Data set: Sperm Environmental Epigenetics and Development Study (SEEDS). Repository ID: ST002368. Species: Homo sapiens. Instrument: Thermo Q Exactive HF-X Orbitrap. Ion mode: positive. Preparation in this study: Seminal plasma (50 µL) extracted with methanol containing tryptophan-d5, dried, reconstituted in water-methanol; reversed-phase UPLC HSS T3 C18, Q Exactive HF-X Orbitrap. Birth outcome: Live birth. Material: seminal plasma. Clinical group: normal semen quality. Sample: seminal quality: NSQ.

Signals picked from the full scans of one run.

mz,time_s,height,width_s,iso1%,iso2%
219.174,837,5.9e6,5,-,-
335.221,838,1.3e6,8,-,-
357.203,840,3.9e6,6,-,-
135.033,840,3.5e6,133,-,-
301.141,840,3.0e6,5,-,-
149.023,840,2.7e6,10,-,-
317.211,840,1.6e6,6,-,-
151.005,842,2.3e7,28,-,-
93.055,842,2.0e6,451,-,-
191.086,843,8.6e6,5,-,-
277.120,843,3.3e6,5,-,-
168.980,845,2.3e7,16,-,-
134.118,845,2.2e7,8,-,-
132.958,845,1.0e7,8,-,-
129.030,845,9.2e6,18,-,-
120.979,846,2.9e7,17,-,-
133.035,846,7.8e6,183,3,-
118.979,851,1.9e7,24,-,-
365.136,851,7.9e6,6,-,-
243.136,851,4.4e6,6,-,-
161.096,851,3.4e6,6,-,-
163.075,851,3.2e6,6,-,-
289.177,851,2.9e6,5,-,-
359.219,851,1.2e6,9,-,-
159.117,851,1.2e6,5,-,-
357.203,853,1.7e7,5,-,-
317.211,853,6.8e6,5,-,-
255.193,853,5.1e6,9,-,-
335.221,853,4.3e6,5,-,-
174.976,853,1.3e6,219,-,-
168.980,854,2.3e7,11,-,-
132.958,854,1.1e7,9,-,-
339.250,856,1.1e7,6,-,-
337.235,856,4.1e6,5,-,-
342.336,859,1.8e7,6,22,-
313.143,859,1.4e7,5,-,-
283.263,859,1.4e6,6,-,-
116.984,859,1.3e6,115,-,-
168.980,861,2.4e7,14,-,-
132.958,861,1.1e7,19,3,-
291.193,861,4.3e6,6,-,-
156.953,861,1.6e6,175,-,-
217.016,861,1.4e6,183,-,-
117.982,861,1.3e6,183,-,-
151.005,862,2.3e7,14,-,-
279.159,864,2.5e7,6,18,-
118.979,864,1.7e7,6,-,-
205.086,864,3.1e6,6,-,-
121.029,864,2.2e6,5,-,-
75.284,864,1.7e6,6,-,-
195.065,864,1.2e6,9,-,-
339.193,868,1.3e7,5,-,-
339.250,871,1.1e7,5,-,-
219.174,871,5.6e6,6,-,-
134.118,873,2.4e7,9,-,-
151.005,873,2.3e7,44,-,-
118.979,873,1.8e7,28,-,-
293.209,873,3.0e6,8,16,-
289.177,873,2.3e6,5,-,-
118.979,875,1.7e7,8,-,-
122.975,875,1.1e7,99,-,-
129.030,875,1.0e7,11,-,-
372.347,878,4.6e6,5,23,-
150.008,878,1.0e6,175,-,-
163.988,879,1.6e7,107,-,-
132.958,879,1.0e7,8,-,-
154.956,879,5.2e6,173,-,-
129.030,881,1.1e7,14,-,-
165.061,881,2.3e6,175,-,-
411.094,886,3.9e6,5,-,-
269.208,887,3.0e6,8,-,-
132.958,889,1.0e7,9,-,-
107.049,890,4.6e6,6,-,-
313.235,892,1.3e6,8,-,-
370.368,894,1.4e7,6,24,-
344.316,894,1.5e6,6,-,-
134.118,895,2.5e7,22,-,-
168.980,895,2.5e7,43,-,-
131.961,895,3.4e6,218,-,-
153.959,895,1.9e6,168,-,-
355.284,897,1.9e6,5,-,-
367.224,900,4.4e6,5,-,-
199.169,902,7.3e6,5,-,-
111.117,902,7.2e6,5,-,-
341.172,902,4.5e6,5,-,-
397.292,903,4.4e6,5,-,-
87.080,905,2.6e7,6,-,-
425.215,906,1.3e7,5,-,-
395.277,906,6.3e6,8,22,-
355.284,906,2.3e6,6,-,-
319.224,908,3.7e6,8,19,-
311.219,908,1.3e6,8,-,-
134.118,909,2.5e7,11,-,-
305.247,909,4.9e6,6,-,-
321.240,909,2.4e6,9,-,-
129.030,913,1.1e7,10,-,-
172.979,916,1.6e6,21,-,-
758.866,916,1.2e6,71,-,-
283.224,917,3.3e6,6,-,-
759.864,917,1.7e6,80,101,-
129.030,919,1.3e7,9,-,-
149.011,919,1.8e6,10,-,-
118.979,921,1.6e7,8,-,-
327.250,921,1.8e6,8,-,-
166.988,921,1.0e6,24,-,-
331.224,922,1.0e6,6,-,-
307.224,924,1.3e6,18,-,-
134.118,925,2.8e7,17,-,-
121.987,925,9.7e6,155,-,-
321.240,925,9.5e6,9,16,-
228.232,925,2.7e6,6,-,-
375.251,925,1.3e6,5,-,-
760.864,927,1.2e6,68,-,-
151.006,932,1.4e7,6,-,-
95.086,932,2.8e6,6,-,-
313.274,932,2.1e6,11,-,-
109.101,932,1.7e6,6,-,-
297.240,933,5.2e6,6,-,-
118.979,936,1.5e7,16,-,-
122.975,936,1.4e7,69,-,-
80.948,936,2.8e6,179,-,-
554.463,936,1.3e6,49,-,-
172.979,936,1.1e6,9,-,-
425.110,938,1.2e6,9,-,-
759.367,938,1.0e6,73,-,-
311.256,941,2.4e6,9,-,-
297.240,943,6.1e6,6,-,-
341.266,944,4.0e6,9,-,-
162.989,944,3.4e6,190,-,-
427.246,944,2.7e6,8,-,-
168.980,946,2.7e7,14,-,-
151.005,946,1.9e7,6,-,-
129.030,946,1.6e7,16,-,-
167.983,946,1.6e7,33,-,-
75.044,946,1.5e7,76,-,-
199.011,946,1.4e7,159,-,-
107.049,946,4.0e6,41,-,-
553.460,947,3.8e6,39,-,-
151.005,952,1.8e7,13,-,-
129.030,954,1.7e7,8,-,-
73.065,960,1.8e7,102,4,-
75.044,960,1.6e7,23,-,-
122.975,960,1.4e7,22,-,-
337.271,963,1.3e7,4,-,-
378.334,963,4.2e6,4,-,-
297.279,963,2.6e6,8,-,-
433.209,964,1.2e7,13,-,-
335.255,964,4.2e6,8,-,-
101.096,968,2.0e7,15,-,-
155.001,968,3.3e6,143,-,-
348.311,971,2.5e7,4,-,-
109.101,971,1.9e7,4,-,-
221.226,971,1.8e7,4,-,-
78.317,971,1.1e7,3,-,-
81.070,971,1.0e7,4,-,-
350.258,971,1.0e7,9,-,-
407.275,971,8.5e6,9,-,-
123.117,971,7.8e6,4,-,-
431.209,971,7.7e6,12,-,-
337.292,971,7.6e6,9,-,-
88.566,971,6.4e6,4,-,-
137.133,971,6.2e6,4,-,-
369.240,971,5.4e6,9,-,-
282.279,971,4.8e6,4,-,-
452.313,971,4.0e6,6,-,-
360.743,971,3.3e6,7,-,-
458.233,971,2.7e6,9,-,-
83.086,971,2.7e6,6,-,-
813.685,971,2.6e6,7,43,-
369.352,971,2.2e6,6,-,-
411.224,971,2.1e6,9,-,-
427.281,971,1.8e6,7,-,-
385.203,971,1.6e6,10,-,-
94.041,971,1.5e6,7,-,-
156.100,971,1.2e6,7,-,-
387.204,971,1.1e6,10,-,-
256.263,971,1.1e6,7,-,-
88.315,972,2.2e7,4,-,-
199.011,975,1.6e7,12,-,-
75.044,975,1.6e7,12,-,-
149.012,975,1.2e7,20,-,-
121.987,975,1.1e7,14,-,-
108.081,975,9.5e6,14,-,-
129.030,978,2.3e7,9,-,-
91.054,978,1.9e6,8,-,-
101.096,981,2.5e7,12,-,-
122.975,981,1.6e7,11,-,-
339.289,983,7.5e6,6,-,-
357.300,983,7.5e6,6,20,-
265.252,983,6.5e6,6,-,-
325.271,983,2.0e6,5,-,-
247.242,983,1.6e6,6,-,-
151.005,986,1.9e7,9,-,-
121.987,986,1.2e7,9,-,-
173.029,986,1.0e7,29,-,-
199.011,987,1.9e7,9,-,-
73.065,987,1.7e7,29,-,-
153.006,987,8.7e6,29,-,-
201.007,987,7.5e6,29,4,-
122.975,989,1.8e7,9,-,-
353.245,989,7.5e6,8,-,-
75.044,990,1.7e7,9,-,-
157.084,990,1.3e7,26,-,-
108.081,990,1.0e7,9,-,-
337.271,990,8.4e6,5,-,-
118.124,990,1.0e6,9,-,-
617.512,992,1.3e6,14,40,-
101.096,994,2.4e7,15,-,-
455.334,995,1.8e7,5,-,-
339.287,995,9.2e6,5,-,-
199.011,997,2.2e7,12,-,-
122.975,997,1.8e7,9,-,-
75.044,997,1.6e7,12,-,-
151.005,997,1.5e7,12,-,-
121.987,997,1.3e7,12,-,-
379.282,997,3.6e6,6,-,-
89.961,997,1.1e6,183,-,-
122.985,998,3.1e6,32,-,-
376.342,1001,2.8e7,7,23,-
299.294,1001,1.6e7,7,-,-
369.300,1001,1.3e7,7,-,-
461.241,1001,1.1e7,10,-,-
95.086,1001,8.8e6,6,-,-
397.272,1001,6.6e6,9,-,-
459.240,1001,6.2e6,10,-,-
365.324,1001,6.1e6,6,-,-
109.101,1001,5.6e6,6,-,-
462.238,1001,5.6e6,10,-,-
435.306,1001,4.0e6,7,-,-
81.070,1001,3.9e6,6,-,-
123.117,1001,2.8e6,6,-,-
156.100,1001,2.2e6,9,-,-
137.133,1001,1.8e6,7,-,-
439.256,1001,1.7e6,7,-,-
95.323,1002,9.8e6,12,-,-
167.988,1010,3.7e6,12,-,-
199.011,1012,2.8e7,9,-,-
391.284,1012,2.6e7,5,-,-
122.975,1012,2.6e7,11,-,-
163.039,1012,2.4e7,5,-,-
121.987,1012,1.9e7,9,-,-
192.008,1012,1.6e7,43,-,-
74.096,1012,1.3e7,14,-,-
83.060,1015,2.1e7,16,-,-
151.005,1015,1.7e7,13,-,-
153.006,1015,1.5e7,16,-,-
393.297,1015,1.3e7,9,25,-
108.081,1015,1.2e7,17,-,-
671.574,1020,4.9e6,46,45,-
157.084,1021,1.8e7,13,-,-
427.282,1021,1.3e6,8,-,-
167.988,1023,5.4e6,14,-,-
121.987,1027,2.5e7,16,-,-
151.005,1029,1.8e7,40,-,-
369.352,1029,3.1e6,33,30,-
524.299,1029,1.0e6,8,-,-
134.959,1031,1.6e7,33,-,-
365.303,1031,2.2e6,8,-,-
145.134,1032,3.0e6,68,-,-
419.316,1034,1.4e7,8,28,-
859.607,1034,3.1e6,8,61,-
110.322,1034,1.1e6,10,-,-
521.241,1034,1.1e6,8,-,-
522.238,1034,1.0e6,10,-,-
801.685,1034,1.0e6,8,-,-
149.023,1036,6.0e6,13,9,-
163.039,1036,4.0e6,14,-,-
181.050,1036,3.9e6,14,10,-
878.730,1039,1.9e6,40,-,-
153.006,1040,2.1e7,25,-,-
157.084,1040,1.8e7,8,-,-
455.313,1040,7.4e6,10,29,-
877.727,1044,3.2e6,41,-,-
569.455,1045,1.7e6,8,-,-
675.544,1047,1.6e7,5,-,-
167.988,1047,6.8e6,26,-,-
150.970,1047,1.1e6,46,-,-
153.006,1048,2.1e7,14,-,-
834.681,1048,1.3e6,6,-,-
83.060,1050,2.9e7,40,-,-
108.081,1050,1.7e7,40,-,-
166.981,1050,1.8e6,51,-,-
167.979,1050,1.2e6,46,-,-
701.560,1053,1.2e7,5,-,-
644.596,1053,3.0e6,10,43,-
74.096,1055,1.7e7,43,-,-
469.329,1058,1.4e7,6,27,-
167.988,1058,6.7e6,8,-,-
447.345,1063,3.2e6,13,28,-
167.988,1064,6.1e6,6,-,-
670.611,1064,1.9e6,6,42,-
153.006,1066,2.1e7,16,-,-
380.750,1072,8.1e6,5,-,-
184.073,1072,7.3e6,6,-,-
166.989,1072,1.7e6,68,-,-
166.982,1074,2.2e6,29,-,-
167.979,1074,1.4e6,24,-,-
619.528,1077,3.3e6,6,43,-
815.701,1080,6.3e6,6,-,-
157.084,1082,2.1e7,16,-,-
732.554,1082,6.5e6,5,-,-
369.351,1082,4.4e6,6,29,-
693.559,1082,1.2e6,10,53,-
829.727,1082,1.1e6,13,-,-
153.006,1083,2.6e7,13,-,-
806.570,1085,5.8e6,6,-,-
168.986,1086,5.0e6,25,-,-
157.084,1088,2.1e7,14,-,-
166.989,1090,2.2e6,33,-,-
153.006,1093,2.6e7,18,-,-
520.509,1093,1.3e7,6,-,-
758.570,1093,1.3e7,6,46,-
167.988,1093,8.2e6,8,-,-
168.986,1094,4.9e6,8,-,-
134.959,1096,2.2e7,67,-,-
159.982,1096,1.9e7,78,-,-
74.096,1098,2.0e7,62,-,-
167.988,1102,8.2e6,8,-,-
784.586,1102,4.9e6,6,53,-
806.568,1102,3.1e6,5,-,-
731.607,1104,7.5e6,8,-,-
754.592,1104,1.9e6,5,-,-
792.591,1107,1.2e7,5,46,-
724.528,1107,1.0e7,6,-,-
734.570,1109,1.6e7,6,45,-
671.574,1109,1.1e7,6,49,-
772.526,1109,7.9e6,5,44,-
855.742,1109,4.7e6,8,64,-
553.460,1109,2.2e6,8,-,-
905.758,1109,1.8e6,8,-,-
91.054,1109,1.5e6,6,-,-
134.959,1112,2.5e7,13,-,-
123.983,1112,1.5e7,106,-,-
129.030,1113,2.7e7,32,-,-
159.982,1113,2.2e7,17,-,-
157.084,1113,2.0e7,19,-,-
108.081,1113,1.8e7,78,-,-
123.993,1113,1.3e7,111,-,-
760.586,1115,1.5e7,8,49,-
782.568,1115,9.7e6,5,-,-
478.329,1115,2.1e6,6,-,-
409.255,1117,1.5e6,8,-,-
585.449,1118,5.2e6,5,-,-
134.959,1120,2.7e7,16,-,-
166.989,1120,2.0e6,45,-,-
726.544,1123,2.6e6,6,-,-
744.555,1125,1.9e6,8,-,-
569.455,1126,4.3e6,5,-,-
786.602,1129,4.1e6,11,46,-
166.989,1129,2.6e6,18,-,-
167.979,1129,1.3e6,79,-,-
118.125,1129,1.0e6,14,-,-
157.084,1131,2.0e7,33,-,-
588.533,1131,3.7e6,6,-,-
151.005,1133,2.3e7,78,-,-
702.544,1137,6.2e6,6,-,-
133.035,1139,2.2e7,33,-,-
663.455,1144,2.1e7,6,50,-
166.981,1144,3.0e6,29,-,-
812.618,1144,2.5e6,6,-,-
746.607,1144,2.2e6,6,-,-
168.976,1144,1.0e6,43,-,-
759.638,1145,1.2e7,6,44,-
781.620,1145,3.0e6,5,-,-
728.560,1145,1.0e6,11,-,-
752.560,1148,2.6e6,6,-,-
159.982,1152,2.4e7,19,-,-
123.983,1152,1.8e7,35,-,-
167.988,1152,1.1e7,6,-,-
168.986,1152,5.2e6,13,-,-
133.035,1155,2.6e7,14,-,-
778.576,1156,1.5e6,8,-,-
672.627,1158,2.7e6,8,-,-
788.617,1161,3.0e6,8,50,-
785.654,1161,2.2e6,8,43,-
